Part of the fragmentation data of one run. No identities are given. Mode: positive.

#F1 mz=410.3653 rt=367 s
mz[114.091]=58
mz[136.072]=59
mz[161.100]=58
mz[217.206]=67
mz[232.166]=58
mz[240.984]=66
mz[255.970]=86
mz[270.756]=61
mz[280.102]=68
mz[291.293]=63
mz[350.667]=76
mz[353.235]=67
mz[395.202]=63
mz[408.335]=100

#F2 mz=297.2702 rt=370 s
mz[97.066]=64
mz[167.953]=67
mz[175.149]=62
mz[198.161]=67
mz[207.129]=68
mz[211.080]=68
mz[233.050]=67
mz[243.170]=62
mz[255.130]=84
mz[257.247]=100
mz[258.162]=65
mz[268.117]=84
mz[271.146]=67
mz[295.243]=67

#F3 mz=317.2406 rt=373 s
mz[139.107]=14
mz[140.915]=13
mz[167.070]=16
mz[280.099]=18
mz[284.690]=8
mz[294.309]=13
mz[315.225]=100
mz[315.345]=15

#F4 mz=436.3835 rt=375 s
mz[104.922]=44
mz[157.084]=42
mz[174.113]=34
mz[220.974]=39
mz[227.133]=45
mz[241.144]=42
mz[243.173]=35
mz[243.207]=35
mz[341.265]=100
mz[357.234]=37
mz[368.255]=39
mz[399.172]=42
mz[434.262]=51
mz[434.331]=35

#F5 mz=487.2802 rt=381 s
mz[142.939]=84
mz[155.098]=74
mz[164.105]=59
mz[169.118]=59
mz[177.119]=87
mz[254.143]=62
mz[279.154]=63
mz[365.151]=97
mz[367.229]=60
mz[383.158]=85
mz[401.165]=65
mz[407.195]=90
mz[424.184]=68
mz[485.281]=100

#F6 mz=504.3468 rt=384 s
mz[102.065]=81
mz[133.092]=65
mz[143.082]=61
mz[146.090]=100
mz[155.096]=60
mz[164.069]=74
mz[177.114]=61
mz[250.142]=84
mz[286.088]=63
mz[337.227]=60
mz[393.187]=58
mz[443.169]=63
mz[487.306]=62
mz[494.449]=82

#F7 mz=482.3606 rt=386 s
mz[131.057]=62
mz[188.098]=63
mz[200.200]=62
mz[242.184]=60
mz[261.167]=78
mz[271.156]=70
mz[283.265]=100
mz[378.371]=68
mz[402.356]=69
mz[441.086]=62
mz[441.261]=60
mz[453.450]=70
mz[474.781]=69
mz[475.223]=67

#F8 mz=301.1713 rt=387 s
mz[109.103]=42
mz[137.131]=40
mz[163.145]=39
mz[181.165]=35
mz[195.987]=39
mz[196.079]=42
mz[209.055]=47
mz[226.256]=54
mz[239.011]=36
mz[245.076]=100
mz[265.150]=38
mz[268.052]=38
mz[282.224]=42
mz[297.098]=49

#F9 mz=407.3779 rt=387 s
mz[93.068]=83
mz[107.086]=71
mz[133.086]=70
mz[158.948]=76
mz[213.222]=67
mz[227.209]=70
mz[239.147]=71
mz[284.267]=63
mz[293.174]=83
mz[339.153]=100
mz[339.180]=75
mz[349.142]=67
mz[361.202]=100
mz[369.161]=63

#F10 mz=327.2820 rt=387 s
mz[125.105]=42
mz[153.159]=46
mz[159.084]=44
mz[177.112]=48
mz[179.000]=49
mz[195.812]=44
mz[199.044]=42
mz[206.777]=40
mz[209.064]=48
mz[213.065]=43
mz[257.220]=40
mz[284.160]=50
mz[285.277]=100
mz[316.889]=43

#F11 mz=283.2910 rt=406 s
mz[93.072]=55
mz[97.065]=77
mz[116.895]=55
mz[163.150]=74
mz[240.264]=100
mz[241.272]=76
mz[252.177]=76

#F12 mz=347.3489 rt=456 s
mz[101.883]=44
mz[109.103]=46
mz[111.114]=33
mz[133.082]=61
mz[139.144]=39
mz[141.166]=50
mz[151.095]=100
mz[152.094]=35
mz[168.818]=37
mz[197.230]=41
mz[241.251]=43
mz[327.287]=47
mz[327.342]=31
mz[345.210]=58

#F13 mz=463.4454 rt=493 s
mz[127.147]=21
mz[133.087]=51
mz[134.091]=23
mz[144.075]=21
mz[155.178]=22
mz[177.110]=51
mz[217.107]=25
mz[239.146]=92
mz[240.154]=37
mz[311.294]=100
mz[312.297]=29
mz[313.312]=26
mz[358.333]=27
mz[460.325]=25

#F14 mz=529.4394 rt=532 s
mz[253.181]=81
mz[257.156]=58
mz[271.195]=100
mz[279.896]=58
mz[284.183]=61
mz[295.153]=61
mz[297.208]=57
mz[307.240]=66
mz[363.158]=65
mz[395.250]=64
mz[470.391]=53
mz[485.352]=92
mz[527.306]=62
mz[527.384]=96

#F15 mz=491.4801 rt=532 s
mz[135.102]=30
mz[195.122]=30
mz[239.149]=100
mz[270.992]=30
mz[297.315]=32
mz[313.311]=28
mz[341.330]=29
mz[397.659]=33
mz[427.352]=28
mz[447.406]=60
mz[451.347]=45
mz[488.368]=54
mz[488.841]=36
mz[489.371]=47

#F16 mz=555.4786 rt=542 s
mz[75.959]=73
mz[242.922]=100
mz[245.145]=64
mz[332.232]=65
mz[337.224]=66
mz[349.015]=65
mz[371.045]=70
mz[373.225]=66
mz[375.196]=76
mz[417.154]=66
mz[508.477]=65
mz[526.493]=74
mz[553.314]=65
mz[553.881]=69

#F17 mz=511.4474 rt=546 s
mz[184.889]=29
mz[233.792]=34
mz[242.284]=28
mz[260.948]=30
mz[309.991]=38
mz[311.939]=32
mz[329.308]=30
mz[335.305]=32
mz[381.012]=29
mz[446.723]=36
mz[476.366]=31
mz[476.448]=30
mz[509.348]=33
mz[511.453]=100

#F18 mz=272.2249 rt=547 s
mz[83.010]=29
mz[96.030]=43
mz[109.041]=51
mz[112.987]=55
mz[113.873]=31
mz[115.008]=40
mz[135.001]=100
mz[154.071]=37
mz[173.049]=28
mz[184.889]=26
mz[185.051]=44
mz[218.114]=39
mz[256.165]=31
mz[270.181]=32

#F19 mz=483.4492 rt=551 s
mz[173.080]=37
mz[226.942]=35
mz[234.903]=35
mz[264.263]=31
mz[306.278]=35
mz[342.175]=44
mz[380.666]=35
mz[395.974]=39
mz[441.291]=31
mz[443.258]=31
mz[466.445]=50
mz[475.336]=31
mz[480.539]=33
mz[481.258]=100

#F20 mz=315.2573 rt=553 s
mz[96.943]=46
mz[110.946]=53
mz[135.002]=100
mz[200.865]=56
mz[210.084]=51
mz[220.986]=52
mz[238.941]=46
mz[245.023]=58
mz[291.112]=74
mz[297.078]=49
mz[309.858]=64
mz[313.211]=51
mz[313.287]=48
mz[313.361]=68

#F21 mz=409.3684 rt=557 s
mz[150.840]=67
mz[168.948]=67
mz[173.075]=62
mz[180.860]=67
mz[216.919]=62
mz[233.737]=83
mz[243.043]=62
mz[243.947]=78
mz[270.977]=78
mz[304.123]=63
mz[325.183]=77
mz[340.132]=67
mz[350.079]=63
mz[389.979]=100

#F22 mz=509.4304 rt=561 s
mz[238.912]=42
mz[244.939]=46
mz[276.027]=38
mz[316.014]=61
mz[324.931]=39
mz[379.924]=41
mz[397.893]=38
mz[411.298]=37
mz[466.256]=42
mz[471.301]=43
mz[483.335]=60
mz[507.287]=40
mz[507.333]=100
mz[507.804]=72

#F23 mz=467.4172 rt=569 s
mz[218.849]=100
mz[221.998]=71
mz[223.129]=78
mz[270.977]=85
mz[307.163]=76
mz[358.880]=71
mz[361.187]=84
mz[384.223]=82
mz[385.179]=89
mz[393.337]=80
mz[401.207]=73
mz[426.164]=69
mz[448.986]=78
mz[464.393]=93

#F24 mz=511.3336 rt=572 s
mz[128.951]=13
mz[135.007]=15
mz[142.938]=100
mz[160.946]=17
mz[193.045]=13
mz[260.948]=19
mz[293.207]=15
mz[309.988]=14
mz[336.001]=15
mz[369.299]=14
mz[469.299]=14
mz[478.792]=13
mz[508.323]=18
mz[508.863]=20

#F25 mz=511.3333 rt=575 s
mz[121.960]=24
mz[142.940]=100
mz[150.011]=18
mz[207.100]=19
mz[226.944]=35
mz[265.974]=18
mz[270.963]=18
mz[275.116]=26
mz[425.163]=18
mz[507.805]=23
mz[508.337]=18
mz[509.214]=23
mz[509.376]=22
mz[509.440]=19

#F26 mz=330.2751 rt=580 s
mz[115.001]=66
mz[125.054]=77
mz[128.948]=64
mz[145.075]=78
mz[174.095]=69
mz[203.109]=86
mz[213.079]=69
mz[227.205]=72
mz[231.091]=77
mz[231.164]=95
mz[288.933]=77
mz[289.136]=69
mz[313.311]=70
mz[328.059]=100

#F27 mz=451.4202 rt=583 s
mz[218.914]=28
mz[227.962]=36
mz[247.015]=31
mz[264.082]=34
mz[275.037]=29
mz[311.208]=31
mz[315.001]=56
mz[327.383]=32
mz[332.733]=30
mz[349.886]=33
mz[381.297]=100
mz[389.437]=30
mz[413.270]=56
mz[431.820]=33

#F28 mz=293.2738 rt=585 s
mz[108.114]=9
mz[110.049]=9
mz[127.092]=6
mz[135.940]=7
mz[140.111]=7
mz[147.069]=7
mz[158.965]=11
mz[160.133]=100
mz[161.136]=17
mz[179.069]=8
mz[226.947]=12
mz[246.121]=8
mz[254.839]=7
mz[291.201]=7

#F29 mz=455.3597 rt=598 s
mz[148.101]=45
mz[151.085]=38
mz[271.153]=33
mz[314.199]=33
mz[330.020]=48
mz[385.183]=35
mz[389.044]=30
mz[400.888]=37
mz[451.373]=41
mz[452.521]=59
mz[453.214]=37
mz[453.298]=40
mz[453.361]=35
mz[453.521]=100

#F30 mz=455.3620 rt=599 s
mz[292.230]=31
mz[313.195]=27
mz[315.004]=29
mz[327.238]=28
mz[381.264]=31
mz[389.978]=31
mz[396.050]=34
mz[408.916]=36
mz[435.217]=29
mz[451.388]=27
mz[452.518]=100
mz[453.162]=30
mz[453.217]=56
mz[453.519]=61

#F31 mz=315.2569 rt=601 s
mz[90.103]=83
mz[110.101]=59
mz[184.883]=38
mz[186.885]=51
mz[187.059]=54
mz[200.935]=13
mz[292.176]=73
mz[313.241]=52
mz[313.289]=100

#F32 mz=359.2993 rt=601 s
mz[120.012]=95
mz[179.016]=89
mz[226.954]=100
mz[232.901]=74
mz[286.005]=65
mz[288.922]=56
mz[289.932]=58
mz[292.928]=61
mz[330.168]=69
mz[339.346]=74
mz[341.299]=55
mz[356.915]=68
mz[357.148]=52
mz[357.291]=84

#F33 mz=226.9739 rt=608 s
mz[85.988]=77
mz[98.093]=49
mz[114.965]=53
mz[126.970]=45
mz[143.959]=93
mz[155.054]=59
mz[156.116]=63
mz[161.020]=48
mz[170.099]=52
mz[180.962]=56
mz[183.091]=53
mz[184.984]=59
mz[185.105]=100
mz[211.120]=60

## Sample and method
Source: Homo sapiens
Instrument: maXis
Clinical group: healthy
Method: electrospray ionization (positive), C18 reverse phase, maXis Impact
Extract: ethanol-water (1:1)
Material: skin swab
Title: 3D molecular analysis of skin surface -man -Woman. MS/MS Data
Accession: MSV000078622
